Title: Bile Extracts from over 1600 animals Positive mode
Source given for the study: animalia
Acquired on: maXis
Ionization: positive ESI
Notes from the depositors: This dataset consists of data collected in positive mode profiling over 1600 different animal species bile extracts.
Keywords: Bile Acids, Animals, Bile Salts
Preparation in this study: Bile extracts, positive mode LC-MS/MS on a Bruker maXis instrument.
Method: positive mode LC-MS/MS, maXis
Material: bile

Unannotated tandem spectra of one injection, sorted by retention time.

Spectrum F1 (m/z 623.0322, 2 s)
x=125.9943 y=4
x=269.9375 y=5
x=287.9438 y=6
x=289.9438 y=9
x=290.9317 y=5
x=291.9395 y=4
x=311.9482 y=4
x=329.9637 y=4
x=331.9529 y=13
x=333.9483 y=5
x=351.9590 y=9
x=352.9488 y=4
x=353.9577 y=4
x=373.9651 y=4
x=393.9695 y=20
x=395.9692 y=4
x=413.9758 y=16
x=415.9712 y=16
x=455.9864 y=21
x=457.9831 y=7
x=475.9950 y=30
x=476.9942 y=4
x=477.9871 y=43
x=478.9863 y=5
x=540.0057 y=100
x=541.0113 y=12
x=558.0174 y=34
x=559.0090 y=5
x=623.0319 y=95

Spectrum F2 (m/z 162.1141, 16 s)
x=102.0946 y=100
x=103.0419 y=75
x=103.0947 y=6
x=104.0421 y=2
x=105.0516 y=3
x=105.0717 y=2
x=134.0855 y=1
x=162.1141 y=73

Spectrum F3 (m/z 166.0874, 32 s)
x=95.0653 y=4
x=102.0463 y=6
x=103.0318 y=8
x=103.0592 y=71
x=104.0624 y=15
x=110.0871 y=4
x=120.0825 y=100
x=121.0891 y=11
x=128.0397 y=3
x=131.0228 y=4

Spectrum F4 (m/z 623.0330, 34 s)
x=125.9934 y=3
x=168.0031 y=4
x=245.9394 y=4
x=247.9317 y=4
x=269.9361 y=6
x=274.9359 y=3
x=287.9433 y=5
x=289.9413 y=8
x=290.9282 y=5
x=291.9378 y=4
x=311.9477 y=5
x=329.9615 y=5
x=331.9552 y=14
x=333.9487 y=6
x=349.9660 y=4
x=351.9573 y=12
x=353.9563 y=6
x=354.9395 y=3
x=373.9609 y=3
x=391.9727 y=5
x=393.9692 y=28
x=395.9633 y=4
x=413.9728 y=13
x=414.9580 y=5
x=415.9712 y=20
x=416.9528 y=4
x=455.9876 y=25
x=457.9780 y=6
x=475.9911 y=26
x=477.9893 y=41
x=478.9879 y=6
x=540.0054 y=100
x=541.0098 y=12
x=557.9221 y=3
x=558.0135 y=40
x=623.0309 y=93

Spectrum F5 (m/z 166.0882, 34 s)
x=103.0355 y=6
x=103.0592 y=100
x=104.0490 y=5
x=104.0619 y=7
x=110.0359 y=12
x=120.0541 y=4
x=120.0841 y=98
x=121.0843 y=7

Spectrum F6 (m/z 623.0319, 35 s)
x=125.9960 y=3
x=204.9750 y=3
x=245.9348 y=3
x=247.9284 y=4
x=267.9441 y=3
x=269.9332 y=4
x=287.9468 y=4
x=289.9404 y=7
x=290.9277 y=4
x=291.9374 y=5
x=329.9601 y=5
x=331.9533 y=17
x=332.9419 y=4
x=333.9473 y=5
x=351.9587 y=10
x=353.9482 y=5
x=371.9717 y=3
x=373.9626 y=6
x=391.9755 y=4
x=393.9705 y=27
x=395.9612 y=4
x=413.9772 y=16
x=415.9709 y=15
x=455.9840 y=22
x=457.9825 y=6
x=475.9933 y=25
x=477.9877 y=44
x=478.9873 y=7
x=540.0056 y=100
x=541.0076 y=13
x=558.0151 y=36
x=559.0176 y=5
x=623.0317 y=88

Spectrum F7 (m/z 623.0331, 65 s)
x=125.9960 y=4
x=247.9306 y=4
x=248.9808 y=4
x=269.9392 y=6
x=274.9355 y=3
x=287.9471 y=5
x=289.9431 y=7
x=290.9315 y=6
x=291.9397 y=5
x=311.9454 y=4
x=329.9573 y=4
x=331.9519 y=13
x=333.9514 y=5
x=349.9606 y=4
x=351.9595 y=9
x=352.9476 y=4
x=353.9579 y=4
x=373.9609 y=5
x=393.9684 y=21
x=395.9668 y=4
x=413.9733 y=16
x=415.9699 y=14
x=455.9866 y=17
x=457.9758 y=6
x=475.9968 y=25
x=477.9897 y=45
x=478.9784 y=6
x=540.0063 y=100
x=541.0091 y=15
x=558.0176 y=33
x=559.0172 y=5
x=623.0318 y=97

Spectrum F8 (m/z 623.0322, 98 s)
x=125.9952 y=4
x=269.9402 y=6
x=274.9348 y=4
x=289.9442 y=8
x=290.9270 y=6
x=291.9397 y=6
x=309.9513 y=4
x=329.9565 y=4
x=331.9544 y=16
x=333.9441 y=5
x=351.9562 y=9
x=353.9572 y=6
x=373.9673 y=4
x=393.9701 y=24
x=395.9667 y=5
x=413.9774 y=15
x=415.9729 y=15
x=416.9518 y=4
x=455.9876 y=21
x=457.9811 y=7
x=475.9948 y=25
x=477.9870 y=46
x=478.9794 y=7
x=540.0051 y=100
x=541.0076 y=16
x=558.0177 y=36
x=559.0170 y=5
x=623.0312 y=98

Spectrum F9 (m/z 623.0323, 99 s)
x=125.9939 y=5
x=269.9391 y=5
x=287.9454 y=6
x=289.9446 y=7
x=290.9262 y=3
x=291.9393 y=5
x=309.9488 y=4
x=311.9491 y=4
x=329.9601 y=5
x=331.9526 y=11
x=333.9528 y=3
x=349.9600 y=4
x=351.9594 y=8
x=353.9549 y=7
x=371.9675 y=3
x=373.9637 y=6
x=391.9771 y=3
x=393.9702 y=24
x=395.9614 y=4
x=413.9752 y=16
x=415.9723 y=17
x=455.9839 y=23
x=457.9834 y=5
x=475.9947 y=23
x=477.9890 y=36
x=478.9905 y=4
x=540.0055 y=100
x=541.0114 y=12
x=558.0145 y=35
x=559.0165 y=5
x=623.0330 y=94

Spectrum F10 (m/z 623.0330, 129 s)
x=125.9939 y=4
x=269.9390 y=7
x=287.9477 y=4
x=289.9436 y=10
x=290.9273 y=4
x=291.9405 y=4
x=329.9561 y=5
x=331.9536 y=14
x=333.9485 y=4
x=351.9593 y=11
x=352.9498 y=3
x=353.9503 y=4
x=373.9610 y=5
x=391.9772 y=4
x=393.9699 y=27
x=395.9622 y=5
x=413.9761 y=15
x=415.9718 y=16
x=455.9857 y=20
x=457.9828 y=6
x=475.9914 y=25
x=476.9933 y=3
x=477.9889 y=38
x=478.9893 y=5
x=540.0054 y=100
x=541.0094 y=12
x=558.0156 y=36
x=559.0178 y=5
x=623.0322 y=94

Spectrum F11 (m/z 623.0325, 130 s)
x=125.9936 y=4
x=287.9467 y=4
x=289.9413 y=7
x=290.9275 y=6
x=291.9344 y=4
x=329.9605 y=4
x=331.9521 y=12
x=332.9398 y=3
x=333.9498 y=4
x=351.9595 y=7
x=352.9390 y=3
x=353.9542 y=4
x=373.9629 y=4
x=391.9706 y=4
x=393.9675 y=22
x=395.9652 y=3
x=413.9793 y=15
x=414.9586 y=4
x=415.9724 y=16
x=455.9829 y=20
x=457.9826 y=6
x=475.9930 y=26
x=477.9893 y=42
x=478.9900 y=5
x=540.0050 y=100
x=541.0084 y=12
x=558.0157 y=32
x=559.0220 y=4
x=623.0318 y=95

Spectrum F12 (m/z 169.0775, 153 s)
x=115.0569 y=11
x=116.0646 y=5
x=142.0634 y=6
x=147.0021 y=3
x=169.0764 y=100

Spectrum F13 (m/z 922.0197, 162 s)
x=175.0388 y=2
x=175.9984 y=1
x=181.0665 y=1
x=299.9398 y=1
x=301.0716 y=30
x=302.0811 y=5
x=303.0654 y=2
x=537.9005 y=2
x=565.9639 y=3
x=639.8092 y=2
x=677.9869 y=2
x=686.9068 y=1
x=789.9578 y=1
x=789.9885 y=2
x=922.0156 y=100

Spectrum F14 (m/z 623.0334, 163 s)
x=125.9939 y=4
x=269.9372 y=6
x=287.9451 y=5
x=289.9424 y=8
x=291.9371 y=6
x=329.9556 y=4
x=331.9525 y=11
x=333.9463 y=6
x=351.9581 y=7
x=352.9450 y=3
x=353.9582 y=5
x=373.9623 y=4
x=391.9786 y=5
x=393.9691 y=20
x=395.9651 y=4
x=411.9804 y=3
x=413.9790 y=13
x=415.9708 y=13
x=455.9891 y=21
x=457.9835 y=6
x=475.9918 y=22
x=477.9904 y=37
x=478.9856 y=5
x=540.0067 y=100
x=541.0095 y=12
x=558.0144 y=32
x=559.0200 y=4
x=602.0177 y=4
x=623.0326 y=96

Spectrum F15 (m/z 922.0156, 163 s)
x=301.0114 y=2
x=301.0668 y=11
x=302.0735 y=1
x=438.9794 y=1
x=653.8235 y=1
x=674.5179 y=1
x=677.9780 y=2
x=789.9619 y=1
x=790.0098 y=2
x=922.0124 y=100

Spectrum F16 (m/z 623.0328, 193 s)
x=245.9390 y=4
x=269.9369 y=6
x=289.9430 y=9
x=290.9312 y=5
x=291.9369 y=4
x=309.9510 y=4
x=329.9565 y=6
x=331.9549 y=12
x=333.9520 y=5
x=351.9610 y=10
x=352.9449 y=4
x=353.9581 y=5
x=373.9591 y=4
x=391.9780 y=4
x=393.9717 y=24
x=395.9623 y=4
x=411.9763 y=4
x=413.9758 y=19
x=415.9690 y=16
x=455.9861 y=21
x=457.9854 y=7
x=475.9896 y=24
x=476.9977 y=4
x=477.9877 y=45
x=478.9889 y=6
x=540.0065 y=100
x=541.0029 y=11
x=558.0179 y=37
x=623.0303 y=93

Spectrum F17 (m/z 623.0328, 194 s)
x=125.9923 y=5
x=245.9364 y=4
x=247.9341 y=3
x=269.9373 y=4
x=287.9472 y=4
x=289.9453 y=8
x=290.9284 y=3
x=291.9366 y=4
x=311.9485 y=4
x=329.9526 y=4
x=331.9528 y=12
x=333.9509 y=4
x=351.9609 y=6
x=352.9438 y=3
x=353.9518 y=5
x=373.9636 y=5
x=393.9697 y=24
x=395.9632 y=4
x=411.9791 y=3
x=413.9757 y=18
x=414.9671 y=3
x=415.9707 y=12
x=455.9886 y=21
x=457.9819 y=8
x=475.9916 y=23
x=477.0025 y=3
x=477.9893 y=40
x=478.9883 y=5
x=540.0055 y=100
x=541.0065 y=12
x=558.0156 y=32
x=559.0164 y=4
x=602.0235 y=3
x=623.0334 y=95

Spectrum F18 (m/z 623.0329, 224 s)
x=125.9949 y=3
x=168.0054 y=3
x=204.9749 y=3
x=269.9375 y=4
x=287.9478 y=5
x=288.9299 y=3
x=289.9428 y=8
x=290.9290 y=4
x=291.9388 y=4
x=292.9311 y=3
x=309.9557 y=3
x=311.9481 y=4
x=329.9587 y=4
x=331.9517 y=11
x=333.9510 y=3
x=349.9615 y=3
x=351.9596 y=9
x=352.9465 y=3
x=353.9529 y=4
x=371.9684 y=3
x=373.9590 y=3
x=393.9677 y=21
x=395.9586 y=5
x=413.9772 y=16
x=415.9724 y=16
x=416.9524 y=3
x=455.9870 y=21
x=457.9790 y=6
x=475.9931 y=20
x=477.9904 y=37
x=478.9901 y=4
x=540.0057 y=100
x=541.0139 y=12
x=558.0175 y=32
x=559.0173 y=4
x=623.0311 y=86

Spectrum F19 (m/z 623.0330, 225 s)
x=125.9939 y=4
x=248.9788 y=3
x=267.9400 y=3
x=269.9311 y=3
x=287.9478 y=4
x=289.9418 y=8
x=290.9293 y=5
x=291.9382 y=4
x=329.9584 y=4
x=331.9551 y=11
x=351.9605 y=9
x=353.9554 y=6
x=373.9644 y=5
x=391.9796 y=3
x=393.9716 y=22
x=395.9729 y=3
x=413.9754 y=13
x=415.9690 y=13
x=416.9590 y=4
x=455.9858 y=21
x=457.9778 y=7
x=475.9926 y=26
x=477.9889 y=35
x=478.9794 y=4
x=539.8717 y=3
x=540.0046 y=100
x=541.0095 y=10
x=558.0186 y=34
x=559.0164 y=4
x=623.0324 y=89

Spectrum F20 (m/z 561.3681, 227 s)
x=114.0687 y=100
x=115.0690 y=10
x=174.1115 y=4
x=199.1458 y=4
x=200.1003 y=4
x=326.1253 y=4
x=339.2140 y=4
x=356.0694 y=5
x=440.2781 y=4
x=464.3107 y=5
x=535.1633 y=4
x=542.2940 y=4

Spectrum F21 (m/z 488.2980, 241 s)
x=115.0056 y=5
x=116.0623 y=4
x=320.2443 y=5
x=395.2502 y=4
x=442.2527 y=5
x=452.2740 y=6
x=468.2648 y=6
x=470.1904 y=14
x=470.2830 y=81
x=471.2199 y=4
x=471.2858 y=29
x=472.2546 y=5
x=486.2336 y=8
x=486.2897 y=16
x=488.2931 y=100

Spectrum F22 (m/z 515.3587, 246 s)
x=109.1057 y=4
x=121.1082 y=2
x=126.0251 y=3
x=147.1149 y=2
x=155.0848 y=2
x=161.1310 y=2
x=176.1224 y=3
x=187.1516 y=3
x=189.1670 y=2
x=199.1421 y=3
x=208.0666 y=7
x=209.1295 y=3
x=227.1492 y=3
x=241.1962 y=3
x=255.1925 y=2
x=335.2339 y=2
x=336.2381 y=2
x=337.2549 y=4
x=338.2492 y=2
x=353.2345 y=2
x=381.2882 y=2
x=399.3120 y=2
x=417.3076 y=2
x=420.2985 y=3
x=438.3030 y=8
x=441.3011 y=2
x=457.3061 y=2
x=459.2885 y=3
x=459.3219 y=5
x=462.2546 y=3
x=469.3603 y=4
x=470.3698 y=3
x=471.3691 y=2
x=495.3347 y=5
x=513.3408 y=88
x=515.3576 y=100

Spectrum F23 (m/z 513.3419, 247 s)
x=109.1009 y=2
x=111.0886 y=1
x=119.0925 y=2
x=147.1198 y=1
x=176.1212 y=3
x=190.1347 y=1
x=191.1459 y=1
x=197.1356 y=1
x=203.1811 y=1
x=209.1310 y=1
x=211.1497 y=1
x=227.1724 y=2
x=255.2180 y=1
x=333.2165 y=1
x=335.2343 y=3
x=337.2477 y=1
x=351.3066 y=1
x=369.3102 y=1
x=381.3120 y=1
x=402.2933 y=1
x=420.2906 y=4
x=421.2955 y=2
x=438.3060 y=7
x=439.2949 y=3
x=439.3168 y=3
x=451.3403 y=1
x=456.3384 y=1
x=462.2756 y=1
x=469.3591 y=2
x=470.3587 y=1
x=478.2559 y=1
x=495.2940 y=2
x=495.3351 y=4
x=496.2102 y=1
x=496.3300 y=2
x=513.3452 y=100

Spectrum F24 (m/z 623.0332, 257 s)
x=269.9323 y=5
x=289.9415 y=8
x=290.9293 y=4
x=291.9338 y=4
x=311.9450 y=5
x=329.9567 y=4
x=331.9540 y=12
x=333.9494 y=5
x=351.9593 y=10
x=352.9481 y=4
x=353.9573 y=6
x=373.9626 y=5
x=391.9716 y=4
x=393.9688 y=25
x=395.9679 y=5
x=413.9756 y=17
x=414.9706 y=4
x=415.9708 y=15
x=455.9854 y=21
x=457.9826 y=8
x=475.9929 y=23
x=477.9891 y=35
x=478.9853 y=6
x=540.0060 y=100
x=541.0104 y=12
x=556.2635 y=4
x=558.0154 y=31
x=559.0170 y=4
x=623.0308 y=95

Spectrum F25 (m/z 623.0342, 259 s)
x=248.9799 y=4
x=269.9348 y=5
x=287.9433 y=5
x=289.9427 y=6
x=290.9278 y=4
x=291.9384 y=4
x=292.9237 y=3
x=329.9551 y=4
x=331.9513 y=12
x=333.9547 y=3
x=349.9623 y=3
x=351.9615 y=9
x=352.9449 y=4
x=353.9555 y=5
x=354.9391 y=3
x=373.9615 y=6
x=391.9769 y=4
x=393.9687 y=23
x=395.9653 y=5
x=413.9762 y=12
x=415.9691 y=10
x=455.9873 y=16
x=457.9859 y=7
x=475.9940 y=23
x=477.9911 y=38
x=478.9880 y=5
x=540.0067 y=100
x=541.0092 y=11
x=558.0137 y=33
x=559.0199 y=3
x=602.0229 y=3
x=623.0326 y=87

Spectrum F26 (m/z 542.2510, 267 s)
x=148.0115 y=6
x=148.0791 y=4
x=163.1455 y=4
x=171.1189 y=6
x=201.0872 y=4
x=337.2458 y=7
x=466.3115 y=5
x=506.1632 y=4
x=514.4690 y=4
x=518.2191 y=5
x=542.2533 y=100

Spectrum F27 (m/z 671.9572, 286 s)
x=158.0821 y=1
x=159.1171 y=1
x=161.1354 y=1
x=213.1630 y=1
x=237.1627 y=1
x=319.2409 y=6
x=320.2432 y=1
x=337.2515 y=27
x=338.2548 y=6
x=339.2635 y=1
x=355.2624 y=26
x=356.2654 y=6
x=373.2715 y=1
x=412.2834 y=18
x=413.2853 y=5
x=414.2966 y=2
x=430.2934 y=100
x=431.2975 y=29
x=432.3009 y=5
x=448.3036 y=41
x=449.3082 y=12
x=450.3076 y=2

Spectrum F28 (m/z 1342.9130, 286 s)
x=355.2625 y=1
x=430.2951 y=21
x=431.2990 y=7
x=432.2953 y=1
x=448.3040 y=100
x=449.3076 y=29
x=450.3114 y=5
x=470.2855 y=2
x=895.3417 y=1
x=895.6077 y=83
x=896.4060 y=1
x=896.6116 y=49
x=897.6169 y=17
x=898.6279 y=4

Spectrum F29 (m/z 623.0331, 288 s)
x=245.9426 y=3
x=287.9457 y=5
x=289.9453 y=6
x=291.9386 y=5
x=292.9253 y=4
x=311.9485 y=4
x=329.9574 y=4
x=331.9530 y=15
x=333.9518 y=5
x=351.9585 y=9
x=352.9456 y=4
x=353.9517 y=7
x=373.9610 y=5
x=393.9709 y=19
x=395.9689 y=3
x=413.9751 y=14
x=415.9703 y=18
x=455.9886 y=22
x=457.9806 y=4
x=475.9933 y=21
x=476.9944 y=4
x=477.9889 y=42
x=478.9956 y=3
x=540.0060 y=100
x=541.0093 y=13
x=558.0183 y=35
x=559.0109 y=5
x=623.0340 y=95

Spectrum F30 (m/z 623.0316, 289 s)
x=125.9934 y=4
x=204.9740 y=4
x=269.9388 y=4
x=287.9458 y=4
x=289.9411 y=6
x=291.9376 y=4
x=331.9551 y=10
x=333.9446 y=5
x=349.9573 y=3
x=351.9610 y=8
x=352.9471 y=4
x=353.9557 y=5
x=373.9602 y=5
x=393.9686 y=22
x=395.9609 y=4
x=413.9802 y=15
x=415.9709 y=17
x=455.9843 y=17
x=457.9812 y=6
x=475.9932 y=19
x=477.9861 y=41
x=478.9879 y=6
x=540.0059 y=100
x=541.0103 y=12
x=558.0169 y=33
x=559.0117 y=5
x=623.0319 y=99

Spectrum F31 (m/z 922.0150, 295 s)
x=245.0752 y=4
x=261.1194 y=2
x=421.2188 y=2
x=470.2906 y=13
x=471.2871 y=3
x=472.2665 y=4
x=472.2951 y=6
x=473.3021 y=3
x=492.2632 y=3
x=500.3063 y=3
x=522.2770 y=2
x=531.0392 y=2
x=565.5591 y=3
x=789.9563 y=2
x=790.0144 y=4
x=922.0128 y=100

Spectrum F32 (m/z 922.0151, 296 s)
x=104.1054 y=2
x=421.2086 y=5
x=470.2607 y=6
x=470.2941 y=11
x=471.2950 y=4
x=472.2339 y=2
x=480.2243 y=3
x=486.3385 y=3
x=493.2606 y=2
x=503.2932 y=2
x=522.3972 y=2
x=544.2433 y=2
x=565.9527 y=2
x=677.9781 y=2
x=707.1008 y=3
x=790.0034 y=4
x=840.2937 y=3
x=849.1743 y=2
x=878.3770 y=2
x=922.0107 y=100

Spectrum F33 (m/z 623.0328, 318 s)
x=125.9953 y=4
x=247.9325 y=3
x=248.9803 y=3
x=269.9394 y=3
x=274.9291 y=3
x=287.9542 y=5
x=289.9462 y=8
x=290.9278 y=8
x=291.9414 y=4
x=292.9207 y=3
x=311.9453 y=5
x=329.9499 y=6
x=331.9529 y=14
x=333.9503 y=3
x=349.9626 y=5
x=351.9582 y=11
x=352.9321 y=3
x=353.9567 y=3
x=373.9586 y=5
x=391.9681 y=3
x=393.9690 y=23
x=395.9699 y=4
x=413.9759 y=19
x=415.9727 y=15
x=416.9706 y=4
x=455.9878 y=23
x=457.9849 y=7
x=475.9958 y=27
x=476.9974 y=5
x=477.9885 y=43
x=478.9815 y=4
x=540.0067 y=100
x=541.0068 y=14
x=558.0173 y=35
x=559.0209 y=4
x=623.0330 y=89

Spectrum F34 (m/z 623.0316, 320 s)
x=125.9944 y=4
x=168.0077 y=3
x=204.9746 y=3
x=267.9349 y=3
x=269.9391 y=7
x=287.9507 y=4
x=289.9427 y=5
x=290.9311 y=4
x=291.9406 y=5
x=309.9453 y=3
x=329.9584 y=6
x=331.9528 y=12
x=333.9484 y=4
x=351.9592 y=9
x=352.9405 y=4
x=353.9517 y=5
x=373.9588 y=6
x=391.9810 y=3
x=393.9720 y=21
x=395.9637 y=4
x=413.9770 y=17
x=414.9584 y=4
x=415.9680 y=16
x=455.9874 y=21
x=457.9865 y=7
x=475.9960 y=24
x=477.9879 y=33
x=478.9873 y=6
x=540.0071 y=100
x=541.0023 y=12
x=558.0170 y=30
x=559.0143 y=4
x=602.0237 y=3
x=623.0316 y=90

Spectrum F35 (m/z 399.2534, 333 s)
x=98.9703 y=4
x=105.0755 y=5
x=109.1080 y=4
x=125.0023 y=6
x=143.0151 y=8
x=161.1299 y=5
x=163.0169 y=14
x=165.0049 y=4
x=181.0293 y=5
x=184.0707 y=9
x=199.0781 y=11
x=213.0518 y=5
x=227.1053 y=4
x=235.0079 y=4
x=313.1891 y=5
x=313.2161 y=4
x=318.1737 y=4
x=319.1956 y=11
x=331.2132 y=15
x=335.1718 y=4
x=335.1941 y=6
x=337.0947 y=4
x=337.2033 y=100
x=338.2043 y=17
x=339.1921 y=4
x=340.1935 y=4
x=355.2118 y=6
x=356.2075 y=4
x=360.2210 y=4
x=380.3023 y=4
x=381.2499 y=4

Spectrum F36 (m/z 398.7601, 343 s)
x=98.9869 y=4
x=125.0035 y=9
x=131.0862 y=4
x=133.1030 y=4
x=143.0078 y=4
x=163.0158 y=15
x=181.0252 y=4
x=184.0747 y=5
x=199.0795 y=9
x=200.0759 y=4
x=219.1749 y=4
x=227.0867 y=3
x=236.9647 y=3
x=239.2441 y=4
x=258.0384 y=4
x=276.8760 y=4
x=277.2056 y=3
x=283.2639 y=3
x=299.1648 y=7
x=311.1876 y=4
x=317.1815 y=8
x=319.1413 y=5
x=319.1917 y=13
x=331.2204 y=14
x=332.2232 y=5
x=335.1859 y=5
x=337.2059 y=100
x=338.2068 y=21
x=339.1975 y=8
x=341.1941 y=6
x=345.1925 y=3
x=349.2422 y=3
x=355.1816 y=3
x=355.2168 y=16
x=356.2098 y=7
x=360.2248 y=7

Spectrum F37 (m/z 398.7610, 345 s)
x=98.9806 y=4
x=101.0750 y=3
x=101.0894 y=4
x=105.0463 y=3
x=114.0883 y=3
x=125.0054 y=7
x=149.1324 y=3
x=161.1355 y=4
x=163.0152 y=14
x=163.1497 y=4
x=184.0734 y=16
x=199.0749 y=19
x=216.9800 y=3
x=217.1903 y=3
x=258.0436 y=3
x=283.2505 y=6
x=299.1574 y=4
x=309.1821 y=3
x=311.1976 y=3
x=317.1826 y=8
x=319.1488 y=6
x=319.1911 y=21
x=320.1882 y=7
x=327.2645 y=3
x=331.2054 y=10
x=335.1930 y=5
x=337.1348 y=8
x=337.2051 y=100
x=338.2046 y=25
x=339.2108 y=9
x=340.2182 y=4
x=341.2007 y=4
x=355.2159 y=16
x=357.2397 y=3
x=360.2046 y=3
x=379.3118 y=3

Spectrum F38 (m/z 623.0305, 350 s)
x=125.9937 y=5
x=204.9722 y=3
x=245.9376 y=3
x=269.9365 y=5
x=287.9478 y=5
x=289.9398 y=6
x=309.9496 y=4
x=311.9485 y=5
x=329.9644 y=5
x=331.9528 y=18
x=333.9391 y=3
x=349.9631 y=3
x=351.9565 y=11
x=352.9450 y=4
x=353.9466 y=5
x=354.9460 y=4
x=373.9644 y=6
x=393.9684 y=24
x=395.9760 y=4
x=413.9756 y=17
x=414.9688 y=4
x=415.9694 y=11
x=416.9667 y=5
x=455.9826 y=20
x=457.9846 y=6
x=475.9877 y=22
x=477.9114 y=4
x=477.9901 y=41
x=478.9931 y=5
x=495.9915 y=4
x=539.9004 y=5
x=540.0063 y=100
x=541.0019 y=10
x=557.9257 y=3
x=558.0170 y=32
x=623.0332 y=86

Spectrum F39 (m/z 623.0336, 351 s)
x=125.9952 y=4
x=168.0038 y=4
x=245.9315 y=4
x=247.9281 y=4
x=269.9366 y=5
x=274.9371 y=3
x=287.9448 y=6
x=289.9437 y=5
x=290.9251 y=7
x=291.9370 y=5
x=309.9568 y=4
x=329.9608 y=6
x=331.9543 y=18
x=333.9471 y=5
x=351.9537 y=10
x=353.9409 y=6
x=391.9772 y=4
x=393.9709 y=28
x=395.9666 y=5
x=411.9874 y=4
x=413.9763 y=14
x=415.9724 y=15
x=455.9859 y=19
x=456.9923 y=4
x=457.9793 y=7
x=475.9912 y=32
x=477.9868 y=41
x=478.9776 y=7
x=493.9983 y=5
x=540.0073 y=100
x=540.9986 y=17
x=558.0106 y=36
x=559.0148 y=5
x=623.0303 y=89

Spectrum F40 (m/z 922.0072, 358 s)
x=104.1122 y=46
x=140.0725 y=46
x=146.9846 y=39
x=184.0722 y=100
x=205.1051 y=29
x=260.9540 y=31
x=419.1356 y=29
x=421.2240 y=33
x=478.2728 y=31
x=544.4943 y=37
x=565.1391 y=28
x=575.5144 y=30
x=722.4928 y=44
x=723.4573 y=29
x=780.5289 y=55
x=781.5562 y=32
x=782.5554 y=50
x=790.0477 y=29
x=790.9947 y=28
x=812.4507 y=32
